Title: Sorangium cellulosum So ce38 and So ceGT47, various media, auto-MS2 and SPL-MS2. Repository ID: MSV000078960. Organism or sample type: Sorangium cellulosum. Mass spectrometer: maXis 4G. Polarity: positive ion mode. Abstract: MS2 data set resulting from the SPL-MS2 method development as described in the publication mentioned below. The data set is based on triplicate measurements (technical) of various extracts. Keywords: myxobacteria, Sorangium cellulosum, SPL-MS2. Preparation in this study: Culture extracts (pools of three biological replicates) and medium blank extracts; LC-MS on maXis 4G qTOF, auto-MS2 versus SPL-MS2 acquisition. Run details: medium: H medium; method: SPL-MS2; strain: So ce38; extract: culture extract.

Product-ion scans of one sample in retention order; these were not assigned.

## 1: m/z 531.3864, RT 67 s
152.0578=32 / 153.0558=5 / 266.0879=100 / 267.0919=19

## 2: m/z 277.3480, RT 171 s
165.1417=5 / 180.0274=4 / 208.1417=7 / 209.1271=5 / 213.1234=100 / 214.1273=18 / 226.1535=10 / 254.1505=16

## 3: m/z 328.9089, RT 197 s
169.1334=7 / 185.1024=12 / 196.1483=6 / 211.1515=13 / 236.1401=6 / 238.1749=5 / 253.1653=100 / 254.1690=16 / 270.1921=42 / 271.1995=10 / 307.2101=6 / 309.2085=5 / 311.2215=7 / 324.2412=6

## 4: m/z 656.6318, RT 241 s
213.1604=32 / 216.0973=35 / 242.1491=11 / 299.2101=11 / 317.2191=17 / 329.1817=49 / 410.2396=32 / 426.2694=16 / 428.2501=100 / 429.2529=25 / 442.2666=14 / 513.3371=25 / 541.3344=42 / 542.3336=16

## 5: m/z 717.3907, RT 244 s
226.0824=5 / 226.1180=36 / 227.1211=7 / 243.1086=5 / 340.1614=17 / 341.1460=7 / 408.1901=10 / 460.2191=6 / 488.2126=13 / 505.2396=100 / 506.2416=21 / 507.2466=8 / 604.3091=5 / 717.3858=5

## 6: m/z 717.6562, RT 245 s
226.1185=25 / 324.1887=5 / 340.1601=15 / 341.1455=8 / 377.2436=8 / 390.1747=6 / 391.1609=8 / 408.1895=6 / 437.7475=11 / 438.2466=6 / 488.2137=12 / 505.2408=100 / 506.2437=33 / 507.2482=6

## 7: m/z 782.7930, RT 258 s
226.1198=7 / 227.1754=13 / 245.1284=4 / 261.1199=5 / 326.2443=19 / 327.2453=7 / 358.1720=100 / 359.1751=15 / 405.7596=12 / 406.2570=7 / 406.7590=5 / 425.3115=7 / 457.2380=8 / 670.4090=6

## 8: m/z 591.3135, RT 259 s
185.1291=7 / 217.1343=4 / 242.1139=4 / 245.1290=7 / 260.1241=100 / 261.1276=13 / 332.1967=4 / 407.1922=26 / 408.1946=6

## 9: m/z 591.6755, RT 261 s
185.1294=6 / 242.1134=6 / 245.1283=5 / 260.1245=100 / 261.1273=13 / 332.1955=5 / 407.1921=29 / 408.1957=7

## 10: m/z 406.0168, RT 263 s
159.1140=10 / 171.1127=9 / 187.1079=14 / 213.1234=100 / 214.1262=11 / 240.1342=11 / 241.1368=6 / 242.1847=21 / 254.1503=9 / 258.1462=8 / 300.1944=7 / 311.2073=6 / 339.2029=5 / 341.2177=19

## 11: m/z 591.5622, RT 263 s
185.1293=7 / 242.1157=7 / 260.1236=100 / 261.1284=22 / 271.0583=9 / 309.1536=6 / 314.1838=7 / 332.1963=6 / 407.1924=14 / 408.1928=10 / 440.2438=6 / 490.2779=8 / 523.2847=6 / 558.7994=20

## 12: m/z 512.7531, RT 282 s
185.1292=4 / 199.1802=28 / 215.1397=7 / 227.1757=77 / 228.1785=11 / 283.1442=15 / 298.2127=100 / 299.2143=19 / 311.1409=5 / 369.2836=9 / 397.2793=8 / 425.2323=5 / 497.2776=6 / 504.7568=4

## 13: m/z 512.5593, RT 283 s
199.1814=31 / 200.1839=4 / 215.1392=7 / 227.1755=77 / 228.1793=10 / 283.1425=4 / 284.1951=4 / 298.2125=100 / 299.2151=17 / 369.2858=15 / 370.2903=5 / 397.2801=11 / 398.2841=4

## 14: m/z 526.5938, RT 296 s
191.1190=23 / 199.1082=21 / 227.1027=78 / 277.1189=23 / 347.1910=35 / 372.7012=22 / 374.1711=64 / 375.1737=20 / 417.2242=100 / 417.7254=48 / 418.2273=14 / 459.2601=15 / 487.2558=25 / 518.2974=14

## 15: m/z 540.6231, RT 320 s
185.1650=20 / 199.1802=17 / 213.1603=100 / 214.1625=17 / 215.1394=12 / 227.1755=51 / 229.1548=18 / 230.1622=8 / 312.2282=82 / 313.2329=15 / 326.2439=37 / 327.2462=14 / 397.3167=10 / 425.3104=20

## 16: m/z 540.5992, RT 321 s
185.1653=29 / 199.1815=18 / 213.1597=98 / 214.1637=13 / 215.1387=13 / 227.1755=69 / 228.1790=8 / 229.1552=24 / 312.2286=100 / 313.2301=18 / 326.2439=49 / 327.2487=9 / 397.3179=10 / 425.3109=15

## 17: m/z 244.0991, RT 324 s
180.0511=6 / 208.0793=100 / 209.0813=12 / 226.0918=6

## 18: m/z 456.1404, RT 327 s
185.1651=8 / 199.1807=65 / 200.1859=6 / 227.1751=100 / 228.1794=6 / 229.1556=22 / 231.1696=5 / 245.1819=4 / 340.2568=7

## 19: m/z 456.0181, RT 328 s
185.1660=6 / 199.1807=96 / 200.1829=9 / 213.1629=4 / 227.1757=100 / 228.1782=19 / 229.1550=33 / 230.1596=6 / 231.1705=21 / 340.2613=6

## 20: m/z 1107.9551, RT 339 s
295.1014=9 / 381.3172=10 / 421.3461=61 / 422.3484=22 / 439.3558=100 / 440.3602=40 / 441.3631=8 / 457.3660=42 / 458.3692=11 / 553.3884=11 / 571.3984=12 / 597.3774=14 / 615.3889=18 / 753.1024=10

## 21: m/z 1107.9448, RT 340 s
295.1012=13 / 309.0854=11 / 381.3161=9 / 421.3447=54 / 422.3496=20 / 439.3558=100 / 440.3575=38 / 457.3669=52 / 458.3698=17 / 553.3848=10 / 597.3748=11 / 615.3885=11 / 801.3559=9 / 813.4670=10

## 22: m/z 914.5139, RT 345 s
284.1969=12 / 355.1970=31 / 356.1990=16 / 426.2347=31 / 502.5492=11 / 507.2561=18 / 539.3177=17 / 630.3232=100 / 631.3275=41 / 638.3865=26 / 709.4231=18 / 710.4220=13 / 729.3898=13 / 914.5167=30

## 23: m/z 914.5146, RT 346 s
327.2025=20 / 355.1978=46 / 356.2019=15 / 426.2355=31 / 501.5515=18 / 502.2159=28 / 507.2571=22 / 539.3184=26 / 630.3248=100 / 631.3260=48 / 638.3859=38 / 709.4211=34 / 729.3906=17 / 914.5187=66

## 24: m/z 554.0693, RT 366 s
221.1279=32 / 227.1134=33 / 231.1133=16 / 249.1227=15 / 277.1171=15 / 338.1492=12 / 344.1821=12 / 356.1566=19 / 506.2207=74 / 506.5551=62 / 506.8874=100 / 507.2216=35 / 507.5554=35 / 507.8851=11

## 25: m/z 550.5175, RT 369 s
221.1284=51 / 227.1151=77 / 227.1739=38 / 243.1333=52 / 340.1602=74 / 344.1825=37 / 356.1553=43 / 390.1995=37 / 459.2344=37 / 469.2409=45 / 506.2220=100 / 506.5547=86 / 506.8891=94 / 507.2214=84

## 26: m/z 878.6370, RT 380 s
293.0981=27 / 317.0780=20 / 335.0872=53 / 336.0893=12 / 374.0995=41 / 392.1089=100 / 393.1135=27 / 479.1418=12 / 497.1538=16 / 666.1890=43 / 667.1899=19 / 684.2000=87 / 685.2022=37 / 702.2098=20

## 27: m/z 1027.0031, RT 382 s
298.2113=24 / 355.1982=14 / 397.2817=13 / 426.2331=22 / 427.2353=9 / 630.3238=100 / 631.3274=37 / 632.3284=9 / 652.4012=9 / 729.3923=9 / 751.4714=23 / 801.4258=9 / 822.5051=11 / 823.5121=9

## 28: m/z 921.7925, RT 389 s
293.0971=36 / 311.1090=18 / 317.0758=64 / 318.0803=13 / 333.0724=16 / 335.0876=40 / 374.0988=46 / 392.1099=65 / 393.1118=26 / 497.1505=17 / 666.1890=35 / 667.1915=29 / 684.1986=100 / 685.2018=32

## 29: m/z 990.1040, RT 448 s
171.1382=100 / 189.1489=49 / 190.1529=17 / 239.0912=21 / 253.1062=40 / 257.1009=31 / 271.1167=72 / 272.1209=14 / 281.1732=43 / 289.1268=29 / 307.1379=43 / 335.2068=13 / 349.2215=66 / 350.2253=14

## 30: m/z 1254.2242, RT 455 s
171.1383=12 / 253.1075=16 / 257.1017=22 / 271.1174=62 / 289.1284=23 / 293.1230=19 / 307.1380=32 / 321.1540=100 / 322.1562=13 / 335.2054=25 / 431.1904=16 / 439.1800=32 / 453.1951=31 / 467.2114=14

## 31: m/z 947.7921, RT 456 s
161.1171=14 / 239.0909=18 / 245.1002=13 / 253.1071=30 / 254.1093=11 / 257.1029=17 / 271.1175=100 / 272.1214=14 / 289.1290=29 / 307.1391=35 / 321.1537=86 / 321.1912=27 / 322.1593=21 / 439.1813=10

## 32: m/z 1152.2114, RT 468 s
171.1377=21 / 189.1484=12 / 255.0851=11 / 271.1177=22 / 273.0972=6 / 289.1282=7 / 321.1543=100 / 322.1572=21 / 323.1332=80 / 324.1359=12 / 349.2214=26 / 350.2243=9 / 433.1676=7 / 483.2061=22

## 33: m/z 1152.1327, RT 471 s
171.1375=12 / 172.1429=8 / 189.1491=9 / 205.1434=33 / 255.0866=9 / 271.1174=22 / 272.1220=8 / 289.1274=13 / 321.1538=100 / 322.1570=22 / 323.1334=64 / 324.1391=13 / 349.2216=18 / 483.2002=11

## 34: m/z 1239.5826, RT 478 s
239.0904=46 / 253.1064=51 / 257.1011=50 / 271.1180=100 / 275.1119=22 / 289.1275=29 / 293.1231=53 / 307.1381=64 / 349.2205=29 / 385.1485=19 / 417.1745=26 / 439.1807=43 / 440.1834=19 / 453.1956=87

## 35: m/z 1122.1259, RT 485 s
171.1385=25 / 189.1488=25 / 239.0911=41 / 253.1067=27 / 257.1014=42 / 271.1176=80 / 289.1283=34 / 293.1223=24 / 307.1384=49 / 321.1541=100 / 322.1575=19 / 335.2059=20 / 431.1903=23 / 453.1960=28

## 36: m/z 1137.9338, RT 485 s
171.1380=32 / 239.0901=23 / 253.1054=33 / 271.1178=72 / 289.1287=34 / 307.1375=51 / 308.1417=23 / 321.1535=100 / 322.1571=31 / 323.1323=52 / 349.2216=31 / 431.1922=25 / 453.1943=28 / 469.1887=25

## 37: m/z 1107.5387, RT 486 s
161.0816=8 / 161.1178=8 / 239.0913=10 / 245.1033=9 / 253.1062=20 / 257.1017=11 / 271.1172=66 / 272.1201=8 / 289.1277=20 / 307.1381=27 / 321.1537=100 / 321.1905=33 / 322.1569=17 / 431.1897=10

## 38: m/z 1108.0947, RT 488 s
161.1176=6 / 245.1015=6 / 253.1068=19 / 257.1016=7 / 271.1175=50 / 272.1208=6 / 289.1277=18 / 303.1426=6 / 307.1384=25 / 321.1545=100 / 321.1901=30 / 322.1572=16 / 431.1905=9 / 467.2115=8

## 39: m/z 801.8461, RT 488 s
171.1376=17 / 239.0914=31 / 253.1084=36 / 257.1023=23 / 271.1174=62 / 272.1226=12 / 289.1272=34 / 303.1425=12 / 307.1387=28 / 321.1535=100 / 321.1886=46 / 322.1579=12 / 467.2101=14 / 481.2274=27

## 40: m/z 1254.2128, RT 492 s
253.1064=13 / 257.1016=14 / 271.1178=41 / 275.1116=11 / 289.1279=21 / 293.1227=19 / 307.1384=33 / 321.1538=100 / 321.1901=19 / 322.1567=16 / 349.2199=16 / 431.1903=11 / 439.1799=21 / 453.1954=22

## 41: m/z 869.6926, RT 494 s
210.0876=17 / 258.1227=16 / 315.1461=15 / 555.2446=14 / 594.2547=37 / 612.2659=28 / 665.2902=15 / 713.3235=18 / 731.3387=50 / 732.3398=37 / 833.3655=22 / 834.3598=15 / 851.3718=100 / 852.3744=80

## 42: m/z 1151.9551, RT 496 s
171.1384=20 / 189.1488=22 / 253.1057=9 / 271.1175=26 / 289.1279=10 / 307.1382=7 / 321.1541=100 / 322.1572=14 / 323.1333=56 / 324.1364=14 / 337.1496=19 / 349.2221=24 / 350.2244=11 / 483.2066=12

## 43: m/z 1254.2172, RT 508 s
171.1373=20 / 189.1483=29 / 253.1076=24 / 257.1026=46 / 271.1169=59 / 289.1273=32 / 293.1209=18 / 307.1380=79 / 321.1542=100 / 335.2061=18 / 349.2218=54 / 431.1904=31 / 439.1794=45 / 467.2108=29

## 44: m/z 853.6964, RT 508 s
258.1222=15 / 474.2035=11 / 521.2444=10 / 539.2489=13 / 560.2506=14 / 561.2519=12 / 578.2615=34 / 579.2631=17 / 596.2682=20 / 817.3618=16 / 818.3685=16 / 835.3759=100 / 836.3778=51 / 837.3840=15

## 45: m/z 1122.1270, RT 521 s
171.1386=29 / 189.1470=33 / 253.1063=31 / 257.1006=25 / 271.1164=52 / 272.1186=17 / 281.1731=15 / 289.1276=20 / 307.1389=68 / 321.1541=100 / 322.1564=23 / 349.2217=36 / 431.1906=24 / 467.2107=21

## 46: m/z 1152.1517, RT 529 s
189.1493=26 / 253.1066=19 / 257.1014=12 / 271.1176=71 / 287.1117=19 / 289.1276=30 / 307.1385=28 / 321.1541=100 / 337.1490=42 / 338.1493=14 / 349.2217=41 / 350.2256=15 / 431.1912=14 / 467.2118=15

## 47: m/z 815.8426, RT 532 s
171.1378=32 / 189.1487=16 / 245.1005=20 / 253.1067=40 / 257.1021=17 / 271.1175=86 / 272.1195=15 / 281.1749=14 / 289.1277=29 / 307.1382=26 / 321.1539=100 / 322.1563=26 / 349.2234=38 / 431.1888=18

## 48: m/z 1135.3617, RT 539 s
171.1376=15 / 189.1498=11 / 253.1054=23 / 271.1169=39 / 272.1203=11 / 289.1272=25 / 307.1379=24 / 321.1539=100 / 322.1567=21 / 349.2220=20 / 350.2230=11 / 431.1896=15 / 975.5024=13 / 1133.5619=11

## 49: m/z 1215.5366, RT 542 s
241.0473=100 / 242.0520=14 / 271.1172=48 / 321.1536=25 / 349.2206=19 / 401.1210=21 / 511.1616=24 / 561.1951=22 / 801.4088=17 / 961.4819=13 / 1135.5806=24 / 1136.5851=20 / 1165.5900=27 / 1189.0560=16

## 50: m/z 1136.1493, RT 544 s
171.1380=29 / 253.1059=28 / 257.1032=13 / 271.1170=82 / 281.1743=13 / 289.1258=15 / 307.1384=39 / 321.1539=100 / 322.1582=15 / 349.2225=35 / 431.1877=20 / 467.2115=14 / 975.4976=12 / 1121.5583=18

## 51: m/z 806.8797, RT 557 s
181.1226=22 / 199.1324=12 / 211.1329=14 / 268.1907=100 / 269.1935=24 / 275.1993=8 / 293.2100=9 / 301.2151=23 / 319.2257=16 / 320.2316=8 / 430.2943=18 / 448.3054=13 / 466.3135=14 / 467.3173=8

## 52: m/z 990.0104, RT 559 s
171.1384=16 / 189.1492=13 / 253.1074=12 / 271.1176=32 / 281.1736=7 / 289.1291=10 / 303.1435=6 / 307.1401=10 / 321.1543=100 / 322.1566=13 / 349.2220=33 / 350.2237=6 / 431.1892=11 / 467.2122=10

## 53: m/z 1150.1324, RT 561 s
171.1381=18 / 189.1485=10 / 253.1068=4 / 271.1173=21 / 272.1201=4 / 281.1753=5 / 289.1276=5 / 303.1436=5 / 321.1546=100 / 322.1578=15 / 349.2219=31 / 350.2252=6 / 431.1897=4 / 481.2276=5

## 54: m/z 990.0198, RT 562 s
161.0816=7 / 171.1378=29 / 189.1481=20 / 271.1172=27 / 272.1194=6 / 281.1748=9 / 285.1349=5 / 289.1273=6 / 303.1408=14 / 321.1541=100 / 322.1577=20 / 349.2208=27 / 350.2237=8 / 481.2312=5

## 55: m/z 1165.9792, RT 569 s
161.0815=12 / 171.1382=23 / 189.1491=18 / 269.1006=9 / 271.1166=20 / 289.1272=8 / 321.1538=100 / 322.1570=18 / 337.1491=56 / 338.1512=9 / 349.2213=32 / 350.2270=8 / 461.2014=8 / 497.2194=10

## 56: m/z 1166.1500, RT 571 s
161.0809=5 / 171.1381=30 / 189.1487=20 / 271.1167=18 / 281.1746=5 / 285.1331=5 / 289.1267=7 / 321.1538=100 / 322.1568=18 / 337.1489=50 / 338.1523=11 / 349.2219=34 / 350.2254=6 / 461.2036=6

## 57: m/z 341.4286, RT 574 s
158.0605=9 / 172.0757=6 / 196.1119=5 / 200.0703=15 / 202.0863=8 / 217.0968=12 / 240.1008=6 / 264.1736=5 / 266.1900=5 / 268.2050=14 / 278.1884=5 / 282.1854=10 / 324.1954=100 / 325.1985=21

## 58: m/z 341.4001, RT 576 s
158.0599=13 / 172.0739=6 / 182.0607=5 / 182.0971=5 / 196.1118=7 / 198.1293=4 / 200.0693=14 / 202.0858=9 / 208.1105=6 / 217.0966=10 / 268.2058=17 / 282.1836=13 / 324.1956=100 / 325.1985=20

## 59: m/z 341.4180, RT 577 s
156.0811=7 / 158.0603=8 / 200.0706=12 / 202.0868=7 / 214.0855=6 / 217.0962=14 / 240.1002=7 / 264.1738=8 / 266.1882=8 / 268.2044=16 / 269.2078=8 / 282.1852=19 / 324.1949=100 / 325.1990=23

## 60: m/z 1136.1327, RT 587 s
171.1379=20 / 189.1473=13 / 253.1074=14 / 271.1172=62 / 272.1201=11 / 281.1751=10 / 289.1283=22 / 307.1382=28 / 321.1532=100 / 322.1576=19 / 349.2220=30 / 431.1909=13 / 467.2079=11 / 767.4515=14

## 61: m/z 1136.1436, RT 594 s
171.1398=36 / 189.1490=29 / 253.1065=35 / 271.1171=100 / 272.1216=16 / 289.1274=20 / 307.1385=49 / 321.1541=90 / 322.1573=19 / 335.2049=24 / 349.2197=43 / 350.2232=15 / 431.1900=32 / 467.2125=20

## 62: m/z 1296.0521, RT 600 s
199.1693=35 / 217.1806=36 / 271.1173=58 / 289.1283=16 / 293.1237=16 / 307.1374=17 / 321.1535=100 / 322.1573=19 / 377.2523=34 / 431.1897=17 / 439.1793=29 / 467.2115=18 / 627.2847=12 / 1165.5936=16

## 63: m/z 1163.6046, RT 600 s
199.1696=46 / 217.1801=40 / 239.0900=10 / 253.1055=17 / 271.1177=64 / 289.1272=19 / 307.1385=24 / 309.2051=11 / 321.1542=100 / 322.1572=12 / 337.1477=15 / 349.2222=10 / 377.2532=22 / 431.1899=11

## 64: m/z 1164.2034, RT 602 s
199.1698=49 / 217.1800=41 / 253.1070=17 / 257.1016=7 / 271.1183=44 / 272.1211=8 / 289.1282=18 / 307.1381=24 / 309.2041=8 / 321.1543=100 / 322.1570=15 / 377.2533=20 / 431.1900=13 / 467.2118=10

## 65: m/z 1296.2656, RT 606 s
171.1385=18 / 253.1078=13 / 271.1166=28 / 289.1274=19 / 307.1377=25 / 321.1534=100 / 322.1587=18 / 349.2222=36 / 350.2255=11 / 431.1910=12 / 481.2253=12 / 989.5164=10 / 1149.5902=13 / 1221.9989=11

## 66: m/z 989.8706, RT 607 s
161.0820=8 / 171.1388=41 / 172.1420=9 / 189.1488=25 / 271.1187=30 / 281.1736=13 / 289.1299=9 / 303.1466=8 / 321.1537=100 / 322.1597=35 / 323.1626=8 / 349.2209=27 / 350.2237=10 / 481.2227=8

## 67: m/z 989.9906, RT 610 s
171.1381=48 / 189.1490=15 / 253.1068=7 / 271.1175=31 / 272.1213=7 / 281.1746=12 / 289.1280=11 / 303.1432=9 / 321.1548=100 / 322.1566=18 / 349.2218=23 / 350.2246=8 / 829.4434=7 / 941.5109=7

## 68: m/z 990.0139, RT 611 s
161.0825=8 / 171.1388=25 / 189.1479=29 / 271.1165=29 / 272.1191=10 / 281.1744=11 / 289.1292=7 / 321.1544=100 / 322.1577=12 / 349.2209=30 / 350.2286=9 / 669.3687=9 / 829.4459=9 / 941.5079=7

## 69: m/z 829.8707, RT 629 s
161.0800=10 / 171.1382=39 / 172.1422=8 / 189.1490=16 / 217.1058=8 / 271.1182=32 / 281.1738=12 / 289.1266=14 / 303.1421=8 / 321.1539=100 / 322.1577=21 / 331.2097=7 / 349.2232=30 / 350.2235=7

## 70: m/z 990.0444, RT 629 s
161.0819=8 / 171.1380=43 / 172.1436=14 / 189.1479=21 / 217.1073=7 / 253.1060=9 / 271.1188=22 / 281.1747=6 / 289.1285=7 / 303.1436=8 / 321.1540=100 / 322.1577=16 / 349.2228=29 / 350.2251=8

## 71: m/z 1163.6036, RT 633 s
199.1695=50 / 200.1721=10 / 217.1797=44 / 218.1837=8 / 253.1063=12 / 271.1164=63 / 272.1217=11 / 289.1278=11 / 307.1390=26 / 321.1537=100 / 322.1569=21 / 377.2509=18 / 431.1866=9 / 467.2113=16

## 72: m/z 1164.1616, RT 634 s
199.1692=57 / 217.1801=37 / 218.1833=9 / 245.1017=8 / 253.1071=17 / 271.1175=47 / 272.1214=9 / 289.1271=18 / 307.1386=25 / 321.1541=100 / 322.1574=20 / 377.2527=22 / 431.1900=9 / 467.2110=10

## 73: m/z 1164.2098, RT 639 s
199.1703=38 / 217.1797=29 / 253.1075=12 / 271.1161=42 / 289.1271=9 / 290.1316=8 / 307.1394=9 / 321.1534=100 / 322.1551=11 / 377.2518=19 / 431.1936=18 / 436.3038=10 / 467.2142=9 / 549.1493=8

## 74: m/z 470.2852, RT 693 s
341.2055=13 / 470.2872=100

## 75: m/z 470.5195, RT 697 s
180.0985=23 / 341.2081=100 / 366.2394=26

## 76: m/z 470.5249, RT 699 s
341.2087=32 / 342.2115=12 / 448.3059=100 / 449.3090=26 / 468.2656=11

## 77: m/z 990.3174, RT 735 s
183.1179=35 / 195.1157=41 / 209.1308=29 / 221.1323=28 / 233.1330=45 / 235.1487=50 / 245.1322=34 / 249.1632=38 / 261.1617=29 / 269.1512=28 / 307.1667=30 / 493.3097=34 / 495.3237=100 / 496.3261=46

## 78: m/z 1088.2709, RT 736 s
183.1191=12 / 223.1484=9 / 225.1632=12 / 235.1476=12 / 259.1491=10 / 295.1679=12 / 307.1703=10 / 361.2160=8 / 415.2637=12 / 495.3246=100 / 496.3278=34 / 989.6420=26 / 990.6458=19 / 991.6503=11

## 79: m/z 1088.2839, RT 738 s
171.1163=15 / 221.1326=11 / 233.1316=14 / 235.1469=11 / 249.1637=11 / 287.1775=12 / 289.2159=14 / 309.1842=16 / 495.3253=100 / 496.3280=27 / 570.3550=16 / 989.6459=31 / 990.6469=32 / 991.6414=12

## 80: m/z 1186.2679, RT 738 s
199.1494=15 / 223.1494=11 / 249.1614=14 / 277.1963=10 / 295.1672=19 / 309.1839=19 / 329.2250=10 / 401.2470=10 / 415.2624=16 / 495.3247=100 / 496.3275=37 / 497.3279=11 / 989.6431=21 / 990.6502=18

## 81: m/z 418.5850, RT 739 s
147.1168=5 / 156.1037=7 / 173.1345=5 / 175.1479=11 / 187.1488=5 / 229.1941=4 / 289.2161=100 / 290.2186=23

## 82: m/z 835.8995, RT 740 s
156.1033=5 / 289.2159=100 / 290.2180=28 / 418.2939=24 / 419.2979=10 / 575.5058=4

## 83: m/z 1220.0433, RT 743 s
183.1165=33 / 199.1462=31 / 223.1473=40 / 225.1636=47 / 233.1331=30 / 245.1315=30 / 275.1796=35 / 493.3098=98 / 494.3115=45 / 495.3267=100 / 496.3291=66 / 511.3224=33

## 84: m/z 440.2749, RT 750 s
311.1973=14 / 418.2931=20 / 419.2939=12 / 440.2760=100

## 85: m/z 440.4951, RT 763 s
311.1972=100 / 312.1989=38

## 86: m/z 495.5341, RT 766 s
195.1161=65 / 207.1164=69 / 209.1324=74 / 211.1491=55 / 221.1306=66 / 223.1492=51 / 233.1309=49 / 235.1479=74 / 247.1475=58 / 249.1650=49 / 261.1637=60 / 287.1788=59 / 341.2248=52 / 381.2544=100

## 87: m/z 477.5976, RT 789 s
175.1495=6 / 303.2311=33 / 304.2345=12 / 432.3108=100 / 433.3133=32 / 434.3161=6 / 451.2823=6 / 451.7841=5 / 454.2929=9

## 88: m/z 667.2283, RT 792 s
285.2220=9 / 303.2039=7 / 303.2315=100 / 304.2347=21 / 341.1793=24 / 342.1806=11 / 386.7469=12 / 451.2833=42 / 451.7852=18 / 452.2884=14 / 470.2566=36 / 471.2602=15 / 599.3364=44 / 600.3380=8

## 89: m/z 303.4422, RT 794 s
159.1163=40 / 173.1326=71 / 174.1418=51 / 175.1486=100 / 263.1998=36 / 277.2136=36 / 285.2200=77

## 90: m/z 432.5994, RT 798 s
147.1189=13 / 156.1005=9 / 161.1323=7 / 175.1473=11 / 189.1621=5 / 243.1752=6 / 303.2310=100 / 304.2354=29

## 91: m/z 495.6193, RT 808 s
195.1169=67 / 207.1151=57 / 209.1321=55 / 219.1160=69 / 221.1325=72 / 231.1179=56 / 235.1462=80 / 245.1333=100 / 247.1465=78 / 248.1517=60 / 249.1633=74 / 251.1781=54 / 261.1631=99 / 315.2092=58
